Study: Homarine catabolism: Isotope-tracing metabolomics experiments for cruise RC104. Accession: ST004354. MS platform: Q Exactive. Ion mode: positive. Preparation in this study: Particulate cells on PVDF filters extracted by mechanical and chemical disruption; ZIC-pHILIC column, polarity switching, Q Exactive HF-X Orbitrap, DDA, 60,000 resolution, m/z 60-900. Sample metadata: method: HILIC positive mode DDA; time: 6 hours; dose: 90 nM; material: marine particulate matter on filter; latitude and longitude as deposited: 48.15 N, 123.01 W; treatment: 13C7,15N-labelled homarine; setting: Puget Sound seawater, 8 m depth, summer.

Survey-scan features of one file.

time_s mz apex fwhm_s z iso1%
18 219.0475 6.7e3 27 - -
29 111.0395 7.3e3 25 - -
30 101.0827 6.9e3 70 - -
30 195.1228 6.5e3 30 - -
41 195.1226 7.6e3 15 - -
45 213.0946 8.5e3 49 - -
51 352.2593 8.1e3 24 - -
57 111.0395 6.6e3 6 - -
59 94.5473 1.0e4 33 - -
60 165.0702 1.2e4 112 - -
61 195.1228 1.0e4 18 - -
61 104.1074 7.7e3 54 - -
64 138.9689 7.0e3 13 - -
70 124.0439 8.5e3 24 - -
73 256.8504 4.6e4 13 3 50
73 294.8610 8.0e3 9 - -
73 441.7881 7.8e3 12 - -
75 384.7721 4.6e4 12 2 48
75 362.7589 1.1e4 23 2 56
75 336.5678 6.7e3 10 - -
75 315.2042 6.5e3 12 - -
76 568.2965 2.2e4 23 1 26
76 300.1985 1.9e4 13 - -
76 351.2433 1.8e4 12 3 75
78 473.2648 2.1e4 27 - -
78 271.5260 7.0e3 12 - -
79 243.6846 2.8e4 30 - -
79 252.1658 7.7e3 12 - -
79 151.1230 7.1e3 33 - -
81 442.3375 1.2e4 21 - -
81 265.1960 1.1e4 27 - -
82 586.2708 1.8e4 21 - -
84 522.2945 1.9e4 18 - -
84 404.1950 1.5e4 14 - -
84 492.2831 8.6e3 15 - -
84 412.3267 7.1e3 12 - -
85 384.2955 4.4e4 23 1 20
85 464.2526 4.2e4 17 1 26
85 433.2415 3.3e4 30 - -
85 434.2400 2.4e4 27 1 30
85 293.1908 1.4e4 26 - -
85 367.2690 1.3e4 15 - -
85 462.2364 1.2e4 18 - -
85 382.2799 8.9e3 18 - -
85 352.2693 6.8e3 11 - -
85 213.0946 6.7e3 17 - -
87 309.2270 5.5e4 29 1 18
87 406.2108 5.2e4 12 1 16
87 326.2536 4.6e4 22 - -
87 354.2849 3.6e4 17 1 15
87 450.2333 3.4e4 39 1 27
87 479.2999 2.5e4 15 - -
87 456.2238 1.6e4 15 - -
87 331.2091 1.5e4 15 - -
87 582.2757 9.9e3 21 - -
87 307.0964 7.0e3 14 - -
87 418.1376 7.0e3 9 - -
87 302.3053 6.5e3 23 - -
88 324.2379 2.0e4 29 - -
88 294.2275 1.4e4 15 - -
88 215.0892 1.2e4 29 - -
88 410.1657 9.4e3 12 - -
88 654.3331 7.8e3 17 - -
90 580.2964 7.9e3 15 - -
90 668.3490 7.8e3 12 - -
91 421.2578 4.7e4 11 - -
91 296.2431 3.0e4 18 - -
91 392.1913 2.5e4 42 - -
91 398.1818 1.7e4 12 - -
91 348.1690 1.3e4 8 - -
91 540.3016 9.4e3 15 - -
91 353.1240 9.0e3 6 - -
91 327.2571 7.4e3 14 - -
93 177.0546 1.8e4 33 - -
93 268.2118 1.3e4 18 - -
93 249.1696 1.0e4 19 - -
93 237.1849 8.9e3 20 - -
93 638.3381 7.6e3 15 - -
93 536.2703 6.6e3 14 - -
94 338.1444 3.6e4 12 - -
94 524.2703 2.2e4 36 - -
94 288.2895 2.1e4 44 - -
94 398.2383 1.6e4 26 - -
94 478.2647 1.5e4 30 - -
94 432.2623 1.5e4 26 - -
94 510.2910 1.5e4 32 - -
94 438.2332 1.2e4 36 - -
94 466.2649 9.9e3 21 - -
94 266.1961 8.7e3 24 - -
94 464.2129 7.0e3 9 - -
94 261.1434 6.6e3 20 - -
94 682.3644 6.5e3 18 - -
96 496.2752 3.6e4 21 - -
96 310.1859 3.4e4 26 - -
96 396.2227 2.2e4 29 - -
96 207.1592 1.7e4 21 - -
96 345.1518 1.6e4 20 - -
96 610.3070 1.4e4 28 - -
96 346.1858 1.1e4 46 - -
96 191.1642 1.1e4 24 - -
96 252.1885 1.0e4 23 - -
96 528.2653 8.0e3 11 - -
96 364.2139 6.7e3 11 - -
96 284.1856 6.6e3 14 - -
98 155.0702 5.0e4 26 - -
98 111.0443 4.0e4 24 - -
98 304.1753 3.8e4 32 - -
98 214.1801 3.5e4 21 - -
98 552.3016 3.3e4 26 1 27
98 276.1441 3.0e4 32 - -
98 239.1277 1.3e4 34 - -
98 321.1542 1.3e4 29 - -
98 556.2965 1.1e4 27 - -
98 239.0888 1.1e4 6 - -
98 224.1856 1.1e4 16 - -
98 582.3120 9.9e3 24 - -
98 135.0805 8.3e3 24 - -
98 566.2809 7.1e3 11 - -
99 211.0965 3.5e4 24 - -
99 388.2362 2.3e4 21 - -
99 538.2860 1.7e4 35 - -
99 227.1277 1.6e4 33 - -
99 452.2488 1.5e4 31 - -
99 506.2596 1.4e4 25 - -
99 327.1411 1.4e4 24 - -
99 305.1594 1.3e4 20 - -
99 309.1730 1.3e4 15 - -
99 508.2753 1.1e4 26 - -
100 380.2277 4.2e4 27 - -
100 322.1494 4.0e4 27 - -
100 480.2439 3.3e4 28 - -
100 265.1466 2.1e4 22 - -
100 279.1438 1.7e4 20 - -
100 287.1124 1.5e4 25 - -
100 222.1335 1.1e4 7 - -
100 482.2236 1.1e4 24 - -
100 208.1908 1.0e4 22 - -
100 402.2697 9.4e3 15 - -
102 294.1910 5.0e4 20 - -
102 460.2760 4.9e4 21 1 19
102 290.1596 3.0e4 31 - -
102 366.2120 3.0e4 43 - -
102 344.2101 2.1e4 21 - -
102 478.2283 1.9e4 25 - -
102 408.2225 1.9e4 45 - -
102 149.1172 1.8e4 22 - -
102 364.2328 1.8e4 33 - -
102 268.1753 1.6e4 34 - -
102 468.2103 1.5e4 15 - -
102 149.0597 1.5e4 27 - -
102 512.2354 1.3e4 33 - -
102 163.0753 1.3e4 30 - -
102 237.1484 1.2e4 25 - -
102 123.1170 1.2e4 56 - -
102 242.1750 1.2e4 48 - -
102 191.1277 1.2e4 21 - -
102 237.1332 1.0e4 10 - -
102 406.2434 9.9e3 30 - -
102 87.0446 9.1e3 18 - -
102 470.2595 8.2e3 16 - -
102 584.2914 8.2e3 18 - -
102 480.2804 6.7e3 16 - -
103 358.2433 3.1e4 22 - -
103 416.2488 2.1e4 23 - -
103 452.2124 2.0e4 33 - -
103 216.1957 1.8e4 25 - -
103 169.1222 1.6e4 30 - -
103 484.2388 1.6e4 40 - -
103 177.1273 1.5e4 30 - -
103 297.1907 1.4e4 20 - -
103 208.1543 1.4e4 30 - -
103 298.1858 1.4e4 14 - -
103 73.0654 1.1e4 24 - -
103 318.1311 9.9e3 12 - -
103 284.2063 7.4e3 12 - -
105 372.2226 3.2e4 18 - -
105 169.0859 2.1e4 30 - -
105 119.0857 1.8e4 68 - -
105 346.2221 1.6e4 45 - -
105 243.1227 1.1e4 22 - -
105 317.1594 1.1e4 15 - -
106 183.1015 3.8e4 27 - -
106 197.1172 3.8e4 29 - -
106 200.1645 3.2e4 28 - -
106 428.2125 2.3e4 25 - -
106 196.1179 2.2e4 12 - -
106 290.1959 2.2e4 31 - -
106 246.1699 2.0e4 25 - -
106 213.1121 1.4e4 25 - -
106 426.2329 1.4e4 31 - -
106 612.3228 1.4e4 27 - -
106 201.1597 1.4e4 31 - -
106 441.3433 1.3e4 21 - -
106 352.2326 1.0e4 21 - -
106 201.1121 8.7e3 18 - -
106 149.0961 7.0e3 10 - -
108 432.2802 2.4e4 19 - -
108 280.1753 2.2e4 25 - -
108 318.1909 2.0e4 39 - -
108 524.2337 1.6e4 24 - -
